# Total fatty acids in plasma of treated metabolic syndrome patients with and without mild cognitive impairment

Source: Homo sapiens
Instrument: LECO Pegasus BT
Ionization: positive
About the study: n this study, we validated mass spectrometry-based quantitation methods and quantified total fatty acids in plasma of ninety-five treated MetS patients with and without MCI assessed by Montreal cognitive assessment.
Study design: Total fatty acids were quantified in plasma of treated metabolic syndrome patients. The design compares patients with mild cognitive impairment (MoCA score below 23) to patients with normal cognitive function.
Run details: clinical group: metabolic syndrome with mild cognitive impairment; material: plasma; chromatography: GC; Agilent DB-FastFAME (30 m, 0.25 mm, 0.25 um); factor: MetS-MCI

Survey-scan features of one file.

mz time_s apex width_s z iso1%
79.054 1133 1.5e4 35 - -
55.055 1230 3.4e2 40 - -
